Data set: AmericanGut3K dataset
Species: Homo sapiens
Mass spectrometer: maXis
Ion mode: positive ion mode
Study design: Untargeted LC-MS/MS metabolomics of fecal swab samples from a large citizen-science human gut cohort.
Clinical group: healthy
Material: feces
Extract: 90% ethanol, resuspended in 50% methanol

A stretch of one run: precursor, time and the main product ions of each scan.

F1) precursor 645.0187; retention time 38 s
(266.985,33);(303.098,33);(422.716,34);(440.880,30);(500.756,38);(534.519,45);(542.005,46);(624.274,26);(628.140,37);(645.019,100)

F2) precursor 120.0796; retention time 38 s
(78.984,13);(96.995,12);(103.053,8);(104.063,5);(111.963,7);(120.080,100)

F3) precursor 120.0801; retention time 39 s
(78.982,7);(96.994,10);(103.058,10);(120.079,100)

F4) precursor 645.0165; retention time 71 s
(242.020,15);(379.816,12);(464.900,12);(477.981,13);(485.468,23);(559.749,14);(582.010,11);(585.044,14);(597.135,18);(645.019,100)

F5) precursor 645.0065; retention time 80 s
(220.904,70);(339.225,55);(418.955,91);(427.892,55);(493.845,58);(504.851,100);(553.125,73);(557.157,67);(575.756,76);(641.987,82)

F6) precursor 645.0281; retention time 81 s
(326.861,59);(351.042,94);(418.992,76);(440.888,100);(450.729,56);(454.997,56);(472.931,62);(496.760,74);(559.912,62);(610.230,94)

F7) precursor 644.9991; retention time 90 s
(142.066,39);(353.950,46);(444.794,33);(481.723,31);(574.939,31);(577.426,39);(579.716,30);(641.998,52);(644.991,100)

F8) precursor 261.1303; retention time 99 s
(86.096,10);(102.968,7);(132.084,10);(132.098,11);(160.911,8);(189.028,10);(214.117,8);(250.976,7);(251.032,10);(261.130,100)

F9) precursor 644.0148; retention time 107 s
(83.022,12);(246.923,11);(256.876,8);(274.976,10);(465.340,10);(507.116,8);(587.106,9);(630.969,9);(640.997,30);(644.015,100)

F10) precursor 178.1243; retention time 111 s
(84.951,5);(96.937,6);(119.047,12);(120.050,6);(125.962,4);(149.013,5);(161.100,8);(167.002,6);(168.962,5);(178.123,100)

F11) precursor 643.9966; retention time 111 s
(302.000,71);(309.996,100);(339.233,100);(434.931,76);(469.025,82);(470.560,65);(485.807,97);(602.042,82);(622.805,88);(640.991,74)

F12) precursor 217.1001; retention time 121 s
(108.044,11);(125.986,5);(140.064,11);(144.081,17);(146.066,13);(191.946,6);(192.952,6);(217.102,100)

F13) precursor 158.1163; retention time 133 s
(97.063,26);(106.992,41);(114.971,12);(115.956,9);(116.975,12);(117.934,17);(128.947,16);(134.985,8);(152.997,8);(158.117,100)

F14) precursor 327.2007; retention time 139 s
(87.040,9);(89.058,88);(107.947,5);(133.085,100);(134.089,21);(151.093,4);(177.111,32);(207.078,5);(221.134,15);(327.203,75)

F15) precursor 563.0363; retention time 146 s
(119.085,7);(174.067,7);(201.089,7);(292.939,12);(293.014,100);(293.063,9);(295.015,28);(311.018,13);(351.122,9);(543.100,10)

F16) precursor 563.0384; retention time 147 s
(271.034,6);(293.012,100);(294.020,10);(295.012,10);(311.018,4)

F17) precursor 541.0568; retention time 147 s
(116.027,6);(156.010,54);(157.013,7);(158.003,2);(271.031,100);(272.035,9);(273.025,11)

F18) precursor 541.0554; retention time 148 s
(108.043,3);(156.011,48);(157.011,2);(158.009,2);(271.032,100);(272.029,9);(273.027,14);(274.029,2)

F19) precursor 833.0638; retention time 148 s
(271.030,5);(293.014,100);(294.017,13);(295.007,8);(311.022,5);(312.027,2);(563.037,16);(564.044,5);(565.032,5);(566.040,3)

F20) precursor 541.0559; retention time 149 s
(148.966,3);(156.010,56);(157.010,7);(158.002,4);(219.098,5);(268.092,3);(271.030,100);(273.025,10);(293.018,6);(440.094,3)

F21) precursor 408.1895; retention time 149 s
(127.038,8);(171.901,9);(237.105,8);(305.153,8);(315.029,9);(334.240,13);(349.183,68);(349.935,9);(406.072,10);(408.194,100)

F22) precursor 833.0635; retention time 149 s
(191.999,8);(271.030,11);(293.014,100);(294.015,21);(295.007,8);(434.800,8);(563.032,30);(565.038,8);(691.495,9);(746.631,8)

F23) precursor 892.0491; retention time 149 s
(156.017,14);(271.031,34);(273.023,8);(331.951,9);(339.001,7);(540.008,7);(622.030,100);(623.031,15);(666.144,8);(731.019,7)

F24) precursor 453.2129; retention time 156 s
(298.098,2);(393.209,16);(394.213,5);(451.216,100);(453.214,16)

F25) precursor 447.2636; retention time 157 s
(89.059,70);(103.037,24);(133.083,28);(147.067,11);(177.113,11);(191.106,11);(383.229,15);(393.213,26);(429.232,100);(430.230,28)

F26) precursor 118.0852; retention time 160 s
(100.112,6);(103.063,8);(118.085,100)

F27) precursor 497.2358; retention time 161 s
(112.991,7);(165.020,6);(305.149,6);(437.226,7);(452.324,10);(454.093,11);(458.827,7);(495.241,88);(495.291,11);(497.233,100)

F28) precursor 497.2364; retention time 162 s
(187.151,3);(247.870,3);(253.094,3);(301.113,3);(408.758,3);(413.035,3);(437.235,9);(455.261,4);(495.239,100);(497.236,51)

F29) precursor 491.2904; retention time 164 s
(89.061,59);(131.078,22);(133.086,100);(177.111,25);(428.279,23);(473.257,89);(473.999,21);(474.263,38);(489.235,27);(491.290,56)

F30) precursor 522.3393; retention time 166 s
(89.059,48);(133.086,57);(134.090,5);(177.111,23);(221.141,6);(459.284,4);(503.306,100);(504.310,23);(505.309,6);(520.333,94)

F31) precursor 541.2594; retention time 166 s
(155.084,7);(176.008,7);(265.244,7);(292.912,11);(362.190,10);(376.975,11);(397.072,7);(539.273,100);(539.454,7);(541.257,67)

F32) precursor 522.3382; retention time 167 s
(87.043,4);(89.059,42);(133.085,39);(177.112,22);(221.136,6);(503.305,100);(504.312,15);(505.320,5);(520.334,83);(522.343,4)

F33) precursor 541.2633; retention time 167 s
(169.099,6);(214.989,5);(237.057,5);(254.966,8);(263.072,5);(382.948,5);(425.140,5);(469.104,7);(539.262,92);(541.267,100)

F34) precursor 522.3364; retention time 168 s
(89.058,40);(107.070,4);(133.085,37);(177.111,18);(221.142,4);(415.248,5);(503.306,100);(504.310,20);(505.313,6);(520.333,77)

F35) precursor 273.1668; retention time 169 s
(123.080,9);(134.919,8);(172.986,10);(186.951,7);(226.084,14);(239.134,8);(245.010,7);(248.103,9);(252.910,10);(273.171,100)

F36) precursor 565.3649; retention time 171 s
(89.059,89);(131.074,7);(133.084,32);(177.113,20);(221.138,8);(309.196,7);(547.335,100);(548.334,21);(549.332,7);(565.362,42)

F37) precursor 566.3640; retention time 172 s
(89.059,29);(133.084,34);(177.110,10);(293.153,2);(309.188,4);(547.331,49);(548.330,12);(549.327,4);(564.359,100);(566.365,3)

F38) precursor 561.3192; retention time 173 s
(89.059,74);(90.063,12);(133.085,23);(177.116,14);(317.731,6);(321.723,6);(375.437,6);(500.177,6);(547.332,100);(548.333,12)

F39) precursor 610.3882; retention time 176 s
(89.059,30);(131.069,4);(133.085,35);(134.091,5);(175.095,4);(177.112,6);(591.357,49);(592.364,15);(608.386,100);(610.389,7)

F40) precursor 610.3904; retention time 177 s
(89.059,39);(133.085,33);(177.112,7);(219.122,3);(221.133,4);(591.361,34);(592.359,15);(593.367,3);(608.385,100);(610.385,5)

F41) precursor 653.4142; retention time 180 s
(89.059,46);(90.063,12);(131.067,14);(133.083,63);(177.113,29);(309.190,13);(635.384,100);(636.390,24);(637.382,14);(653.411,93)

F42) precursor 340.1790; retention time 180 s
(89.058,6);(129.069,4);(136.929,5);(145.088,6);(179.121,6);(251.118,7);(306.175,6);(336.114,5);(338.154,5);(340.176,100)

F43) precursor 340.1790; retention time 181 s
(89.063,5);(135.088,3);(144.077,4);(177.109,3);(305.089,4);(308.177,3);(316.153,3);(320.919,5);(331.187,3);(340.179,100)

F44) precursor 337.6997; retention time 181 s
(89.058,100);(133.082,45);(144.077,36);(152.900,40);(205.051,51);(254.144,37);(259.056,38);(283.172,41);(315.662,46);(329.692,48)

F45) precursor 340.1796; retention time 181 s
(121.064,8);(133.088,6);(144.074,7);(173.076,9);(202.078,8);(206.897,7);(224.901,9);(337.174,7);(338.675,6);(340.177,100)

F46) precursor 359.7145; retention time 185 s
(89.059,100);(133.082,69);(144.075,52);(166.091,38);(210.127,36);(251.064,30);(290.010,31);(320.036,27);(351.194,74);(352.190,32)

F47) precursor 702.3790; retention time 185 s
(268.987,86);(317.070,74);(461.731,100);(469.141,71);(499.163,71);(507.087,76);(590.007,81);(653.820,93);(663.850,76);(681.444,83)

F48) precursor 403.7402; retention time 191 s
(89.058,100);(133.085,96);(144.074,39);(166.090,42);(175.098,26);(177.112,34);(188.105,39);(210.116,59);(232.133,49);(395.228,82)

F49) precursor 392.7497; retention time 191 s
(89.059,100);(111.074,10);(124.079,33);(133.083,61);(144.073,10);(166.088,12);(177.112,54);(199.114,15);(221.140,12);(391.202,20)

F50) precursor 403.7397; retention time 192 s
(89.057,100);(133.087,35);(166.090,33);(173.076,30);(177.110,63);(188.105,34);(210.115,43);(232.129,41);(276.153,26);(395.231,52)

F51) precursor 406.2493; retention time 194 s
(80.053,14);(89.058,100);(111.067,10);(124.079,14);(133.085,71);(135.126,8);(146.094,11);(155.098,28);(177.107,9);(188.099,10)

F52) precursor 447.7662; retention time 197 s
(89.058,86);(133.085,70);(144.077,43);(177.110,50);(210.111,26);(232.131,38);(254.140,51);(428.264,32);(439.251,100);(439.751,53)

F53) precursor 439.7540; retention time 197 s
(89.058,90);(133.083,100);(144.078,54);(166.087,53);(175.097,15);(177.111,36);(188.100,24);(221.139,19);(232.126,19);(439.750,11)

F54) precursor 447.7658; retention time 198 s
(89.058,94);(133.085,97);(144.075,41);(166.090,58);(177.113,72);(188.107,45);(210.118,33);(254.142,36);(428.266,28);(439.253,100)

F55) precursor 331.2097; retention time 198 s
(167.140,3);(199.005,4);(227.200,5);(229.060,3);(255.156,3);(265.077,3);(329.080,5);(329.145,4);(329.191,27);(331.210,100)

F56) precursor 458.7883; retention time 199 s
(80.052,17);(89.059,100);(102.067,15);(124.079,14);(133.084,64);(155.101,14);(177.110,69);(221.137,50);(243.150,14);(457.239,29)

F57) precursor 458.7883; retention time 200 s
(89.059,63);(133.085,100);(144.078,18);(155.097,23);(175.095,12);(177.112,76);(199.123,25);(221.136,33);(309.190,10);(457.239,20)

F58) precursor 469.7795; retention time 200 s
(89.058,100);(133.085,76);(166.088,41);(177.110,37);(188.100,38);(210.116,56);(221.142,29);(243.155,25);(461.272,77);(461.774,50)

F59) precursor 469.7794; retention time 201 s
(89.058,67);(133.085,100);(166.092,39);(177.110,50);(188.106,30);(210.115,32);(232.128,45);(265.162,42);(461.268,47);(461.765,30)

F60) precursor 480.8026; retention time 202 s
(89.058,68);(133.085,100);(144.076,28);(155.102,16);(177.110,48);(188.102,18);(199.124,20);(221.138,36);(232.135,15);(479.244,43)
